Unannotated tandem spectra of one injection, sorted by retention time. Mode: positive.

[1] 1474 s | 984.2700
{"mz": [149.0448, 221.0844, 225.0425, 281.0510, 282.0515, 283.0479, 341.0176, 343.0152, 355.0696, 357.0674], "y": [80, 100, 49, 85, 44, 49, 56, 55, 46, 48]}

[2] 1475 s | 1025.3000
{"mz": [549.6332, 713.5737, 803.1113, 963.8946, 966.8970, 978.7102, 987.8698, 996.9186, 1007.1813, 1008.1434], "y": [46, 22, 56, 25, 31, 28, 50, 96, 100, 23]}

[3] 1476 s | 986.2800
{"mz": [281.0111, 282.9793, 357.0576, 430.0677, 431.0394, 432.0575, 433.0372, 505.0750, 506.0947, 507.0660], "y": [44, 64, 48, 46, 100, 76, 60, 66, 75, 57]}

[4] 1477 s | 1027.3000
{"mz": [564.2106, 967.0351, 971.7416, 978.3711, 991.3032, 994.2388, 997.0364, 997.8807, 1008.9153, 1012.6902], "y": [9, 17, 22, 100, 13, 12, 9, 57, 13, 10]}

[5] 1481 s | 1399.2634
{"mz": [1175.1058, 1188.2114, 1189.0734, 1263.0629, 1276.2705, 1277.1028, 1293.0610, 1351.1124, 1365.1482, 1367.1490], "y": [11, 8, 24, 20, 24, 100, 23, 19, 15, 6]}

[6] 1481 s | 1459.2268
{"mz": [1249.2872, 1263.2079, 1323.1450, 1336.5531, 1337.2458, 1352.5458, 1353.1843, 1411.3134, 1425.1896, 1427.2360], "y": [25, 16, 30, 32, 100, 13, 20, 21, 48, 13]}

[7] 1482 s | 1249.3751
{"mz": [149.0435, 207.0668, 223.0641, 237.0793, 238.0796, 239.0747, 621.6921, 784.1031, 1165.7931, 1166.6863], "y": [5, 7, 6, 100, 17, 15, 4, 4, 4, 5]}

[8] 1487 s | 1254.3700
{"mz": [982.3903, 983.3563, 1204.1635, 1205.3029], "y": [2, 2, 11, 100]}

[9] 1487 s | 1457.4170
{"mz": [355.0333, 429.1624, 504.0756, 1233.1405, 1335.1807, 1350.8772, 1408.2889, 1409.2339, 1422.3754, 1423.1907], "y": [32, 37, 17, 12, 67, 43, 44, 100, 21, 33]}

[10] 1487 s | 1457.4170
{"mz": [341.0038, 355.0986, 429.0504, 430.1190, 503.1584, 504.0322, 1390.3507, 1407.2268, 1408.2183, 1421.4259], "y": [25, 53, 53, 22, 24, 25, 23, 38, 100, 23]}

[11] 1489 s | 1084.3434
{"mz": [237.0887, 238.0741, 311.1738, 355.1776, 371.0473, 372.0866, 429.1949, 430.1657, 445.1019, 608.3161], "y": [100, 28, 21, 9, 8, 6, 11, 7, 8, 7]}

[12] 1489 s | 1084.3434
{"mz": [237.0429, 281.0866, 311.0203, 355.1225, 371.0131, 429.1357, 445.1337, 607.2224, 681.1317, 829.3055], "y": [100, 7, 18, 16, 11, 9, 9, 12, 9, 7]}

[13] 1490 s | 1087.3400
{"mz": [237.0047, 238.0664, 239.0218, 311.0292, 312.0612, 355.0417, 357.1442, 372.1319, 980.2776, 1054.4319], "y": [100, 38, 22, 11, 13, 10, 8, 10, 8, 11]}

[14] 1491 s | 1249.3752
{"mz": [207.0674, 221.0853, 223.0645, 237.0792, 238.0794, 239.0768, 346.8597, 398.0275, 717.4973, 746.0029], "y": [7, 7, 9, 100, 14, 10, 6, 6, 6, 7]}

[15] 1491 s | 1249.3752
{"mz": [163.8352, 223.0634, 237.0792, 238.0796, 261.0582, 550.4901, 735.8503, 957.6606, 984.9499, 1195.9181], "y": [6, 10, 100, 23, 5, 6, 5, 6, 5, 6]}

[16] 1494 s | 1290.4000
{"mz": [667.1473, 928.8021, 1025.0492, 1146.7838, 1210.2173, 1230.9944, 1242.7689, 1255.7222, 1272.9761, 1274.4554], "y": [56, 69, 39, 100, 48, 27, 47, 48, 97, 42]}

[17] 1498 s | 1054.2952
{"mz": [149.0448, 221.0843, 225.0430, 281.0511, 282.0517, 285.0086, 299.0614, 341.0176, 355.0696, 356.0701], "y": [57, 100, 45, 93, 31, 25, 37, 66, 88, 35]}

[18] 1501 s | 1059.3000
{"mz": [281.0818, 282.0529, 283.0376, 355.0804, 356.1027, 357.0706, 358.0509, 431.1353, 432.1303, 506.1418], "y": [40, 34, 37, 79, 90, 100, 58, 59, 43, 37]}

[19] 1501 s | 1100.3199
{"mz": [751.8158, 1015.8146, 1040.0359, 1040.7869, 1041.9128, 1051.3589, 1060.7352, 1071.7025, 1074.9802, 1082.8252], "y": [13, 39, 14, 80, 35, 42, 22, 14, 100, 18]}

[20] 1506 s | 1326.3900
{"mz": [163.0605, 207.0699, 223.0635, 237.0791, 238.0795, 239.0759, 240.0758, 495.9773, 543.8552, 917.8609], "y": [6, 6, 7, 100, 34, 27, 6, 5, 5, 5]}

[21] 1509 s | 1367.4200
{"mz": [371.2693, 430.2148, 850.8613, 890.5582, 1251.7368, 1277.3353, 1289.7594, 1307.4960, 1322.7115, 1352.6604], "y": [34, 29, 27, 43, 30, 100, 56, 70, 43, 41]}

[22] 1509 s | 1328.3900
{"mz": [1055.3394, 1056.3495, 1057.3884, 1277.5527, 1278.6315, 1279.3583, 1328.4009], "y": [2, 2, 3, 5, 25, 79, 100]}

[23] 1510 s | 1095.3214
{"mz": [277.1010, 860.5125, 1028.8668, 1037.8866, 1052.0969, 1059.8080, 1065.4077, 1076.8821, 1077.8173, 1078.7729], "y": [58, 37, 30, 40, 22, 22, 33, 44, 25, 100]}

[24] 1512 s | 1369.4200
{"mz": [354.9699, 430.1190, 1148.3708, 1281.4626, 1283.5707, 1308.8870, 1309.5276, 1311.3779, 1320.4000, 1350.6058], "y": [41, 42, 45, 36, 40, 39, 38, 37, 100, 92]}

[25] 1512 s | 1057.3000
{"mz": [280.9454, 281.9644, 283.0408, 355.0323, 356.0725, 357.0764, 429.0782, 430.1401, 505.0521, 1039.7080], "y": [40, 41, 43, 100, 95, 55, 58, 35, 41, 31]}

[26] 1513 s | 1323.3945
{"mz": [207.0676, 223.0638, 237.0793, 238.0794, 239.0767, 274.9725, 368.9091, 551.1920, 781.8480, 890.9026], "y": [7, 10, 100, 14, 10, 5, 5, 5, 5, 5]}

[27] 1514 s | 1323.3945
{"mz": [223.0640, 237.0794, 238.0802, 311.1012, 379.2870, 517.7237, 556.9415, 661.2621, 907.3252, 1286.8588], "y": [12, 100, 14, 6, 4, 4, 4, 4, 4, 4]}

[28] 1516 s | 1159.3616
{"mz": [237.0715, 238.0142, 311.1067, 341.0555, 355.1041, 371.0679, 682.3903, 904.3998, 905.2679, 1053.2330], "y": [100, 23, 43, 16, 21, 37, 19, 16, 21, 18]}

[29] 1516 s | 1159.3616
{"mz": [237.0692, 238.0753, 311.1182, 355.1305, 371.1509, 372.0773, 459.2477, 607.1937, 830.2458, 1127.4073], "y": [100, 28, 40, 29, 32, 17, 17, 20, 17, 17]}

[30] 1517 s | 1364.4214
{"mz": [1203.2273, 1291.0171, 1302.9357, 1303.9714, 1306.7581, 1314.0295, 1321.4199, 1330.0736, 1347.5801, 1348.2781], "y": [32, 29, 62, 35, 100, 43, 55, 30, 64, 28]}

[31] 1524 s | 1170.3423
{"mz": [355.0015, 519.2816, 521.5307, 1110.8922, 1122.5211, 1133.2238, 1148.9381, 1152.9874, 1154.0520, 1155.5682], "y": [49, 48, 70, 52, 57, 100, 46, 98, 44, 53]}

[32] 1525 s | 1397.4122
{"mz": [149.0452, 207.0668, 221.0831, 223.0634, 237.0793, 238.0802, 239.0742, 311.0955, 752.0567, 1155.7953], "y": [5, 6, 5, 10, 100, 18, 11, 5, 5, 5]}

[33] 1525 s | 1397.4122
{"mz": [163.0599, 207.0312, 207.0684, 223.0632, 225.0421, 237.0791, 238.0796, 281.0513, 311.0962, 627.3515], "y": [6, 3, 6, 10, 4, 100, 18, 4, 5, 3]}

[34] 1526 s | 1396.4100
{"mz": [829.2588, 1051.2441, 1125.2888, 1346.5759, 1347.4352], "y": [2, 4, 11, 30, 100]}

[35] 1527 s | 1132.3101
{"mz": [342.2019, 343.0249, 355.1146, 356.0900, 357.0708, 429.1111, 430.1234, 431.1065, 432.1829, 1115.3182], "y": [27, 36, 83, 73, 88, 76, 63, 100, 31, 43]}

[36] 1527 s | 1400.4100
{"mz": [1127.3289, 1128.3080, 1129.3069, 1349.4712, 1350.4337, 1351.3063], "y": [2, 3, 7, 4, 28, 100]}

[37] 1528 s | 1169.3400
{"mz": [617.2244, 707.6111, 820.6360, 1117.7772, 1118.7992, 1132.9186, 1151.7347], "y": [14, 25, 50, 100, 58, 99, 65]}

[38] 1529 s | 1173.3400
{"mz": [920.6663, 921.5494, 999.3761, 1078.6234, 1132.9802, 1135.0845, 1139.0007, 1142.5699, 1145.9503, 1156.6326], "y": [100, 23, 39, 51, 45, 31, 18, 57, 59, 18]}

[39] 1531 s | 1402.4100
{"mz": [237.0789, 238.0777, 239.0752, 267.9044, 343.6897, 428.7444, 1088.2095, 1288.9232, 1347.8662, 1395.0967], "y": [100, 19, 24, 16, 17, 18, 16, 17, 16, 16]}

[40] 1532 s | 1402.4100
{"mz": [1129.6448, 1130.4200, 1131.4275, 1351.4183, 1352.5944, 1353.4193], "y": [2, 2, 4, 6, 40, 100]}

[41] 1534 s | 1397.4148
{"mz": [207.0671, 223.0648, 237.0793, 238.0788, 316.0754, 358.4094, 384.8016, 490.2590, 678.3462, 925.1320], "y": [6, 14, 100, 18, 5, 5, 5, 5, 6, 5]}

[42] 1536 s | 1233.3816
{"mz": [311.1491, 355.1754, 371.1387, 429.1559, 607.1251, 683.2542, 831.3267, 979.3997, 1053.1952, 1127.3744], "y": [100, 88, 86, 59, 67, 61, 54, 52, 64, 66]}

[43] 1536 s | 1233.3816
{"mz": [311.1565, 341.0544, 355.1206, 371.1779, 459.2453, 533.0216, 607.2330, 682.3522, 978.3616, 1052.3500], "y": [100, 55, 75, 73, 58, 46, 63, 71, 76, 52]}

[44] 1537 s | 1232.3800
{"mz": [311.0758, 355.0169, 371.0805, 385.0811, 429.0693, 459.1674, 533.0164, 607.1879, 903.3932, 1051.2050], "y": [92, 100, 49, 54, 54, 54, 44, 49, 55, 57]}

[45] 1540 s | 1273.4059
{"mz": [758.1932, 830.5513, 1189.9989, 1215.6715, 1216.4282, 1223.9847, 1232.8275, 1238.8903, 1255.9781, 1257.3263], "y": [22, 18, 29, 19, 21, 27, 28, 41, 100, 34]}

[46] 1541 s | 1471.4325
{"mz": [149.0449, 163.0598, 207.0322, 207.0680, 223.0639, 225.0431, 237.0793, 238.0800, 239.0764, 311.0956], "y": [5, 5, 3, 10, 14, 6, 100, 16, 8, 6]}

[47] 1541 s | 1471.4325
{"mz": [149.0447, 163.0601, 207.0312, 207.0693, 223.0637, 225.0421, 237.0792, 238.0800, 281.0489, 311.0967], "y": [5, 5, 3, 8, 14, 5, 100, 16, 4, 5]}

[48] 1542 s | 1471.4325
{"mz": [1125.3833, 1126.2455, 1199.4800, 1200.2676, 1420.1055, 1420.7834, 1421.5304, 1422.2688], "y": [2, 3, 5, 8, 4, 11, 55, 100]}

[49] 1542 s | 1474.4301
{"mz": [149.0455, 163.0600, 207.0314, 207.0685, 223.0636, 225.0426, 237.0795, 238.0803, 239.0762, 873.1757], "y": [6, 6, 5, 10, 17, 6, 100, 27, 18, 4]}

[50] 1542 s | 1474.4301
{"mz": [1129.4180, 1201.4792, 1202.5135, 1203.4025, 1423.7703, 1424.5125, 1425.3656], "y": [2, 4, 5, 6, 40, 74, 100]}

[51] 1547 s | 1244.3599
{"mz": [1091.9380, 1137.8842, 1184.6573, 1213.8037, 1226.2118, 1226.8947, 1229.7209], "y": [22, 12, 11, 32, 100, 26, 18]}

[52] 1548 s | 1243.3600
{"mz": [1111.8846, 1125.4673, 1158.3563, 1196.9740, 1201.7118, 1204.7998, 1211.8536, 1213.0118, 1225.1069, 1226.0850], "y": [24, 33, 60, 70, 24, 42, 21, 47, 92, 100]}

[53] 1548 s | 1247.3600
{"mz": [546.7180, 1191.5939, 1207.9927, 1212.1790, 1225.6826, 1229.2075, 1229.9437, 1242.4852], "y": [16, 35, 100, 25, 64, 92, 78, 26]}

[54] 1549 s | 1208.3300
{"mz": [356.1627, 357.0832, 358.1058, 429.1569, 430.1095, 431.1984, 432.1577, 433.1335, 505.2129, 507.2606], "y": [41, 56, 40, 47, 51, 100, 61, 43, 38, 39]}

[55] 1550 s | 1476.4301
{"mz": [104.0362, 161.9840, 207.0677, 237.0795, 238.0799, 239.0744, 343.8639, 440.1016, 698.3953, 930.1339], "y": [20, 18, 21, 100, 39, 25, 18, 18, 18, 18]}

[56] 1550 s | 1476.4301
{"mz": [1131.3971, 1203.5238, 1204.4974, 1205.4143, 1425.5930, 1426.5804, 1427.3053, 1427.9673], "y": [2, 4, 3, 5, 11, 37, 100, 2]}

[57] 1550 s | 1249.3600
{"mz": [1184.6108, 1200.3293, 1209.2751, 1209.9061, 1211.9935, 1214.0319, 1227.0507, 1230.2567, 1231.8495, 1233.1565], "y": [17, 100, 18, 27, 26, 27, 29, 18, 24, 21]}

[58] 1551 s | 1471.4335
{"mz": [170.0928, 207.0695, 223.0643, 225.0419, 237.0794, 238.0796, 239.0762, 281.0481, 465.0067, 713.1497], "y": [5, 8, 10, 5, 100, 21, 6, 5, 6, 6]}

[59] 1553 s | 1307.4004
{"mz": [311.1468, 355.1479, 371.2180, 385.1295, 608.1714, 682.3082, 831.4779, 979.3243, 1053.3042, 1127.4700], "y": [79, 64, 61, 54, 54, 58, 56, 100, 79, 65]}

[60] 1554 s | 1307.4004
{"mz": [207.0341, 207.0691, 223.0640, 225.0429, 237.0795, 238.0802, 239.0951, 311.0990, 985.3351, 1155.6249], "y": [4, 9, 11, 4, 100, 22, 3, 6, 3, 3]}

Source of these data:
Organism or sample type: Homo sapiens
Acquired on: LTQ Velos ETD
Method: LC-MS/MS lipidomics, positive mode
Material: cerebrospinal fluid
Clinical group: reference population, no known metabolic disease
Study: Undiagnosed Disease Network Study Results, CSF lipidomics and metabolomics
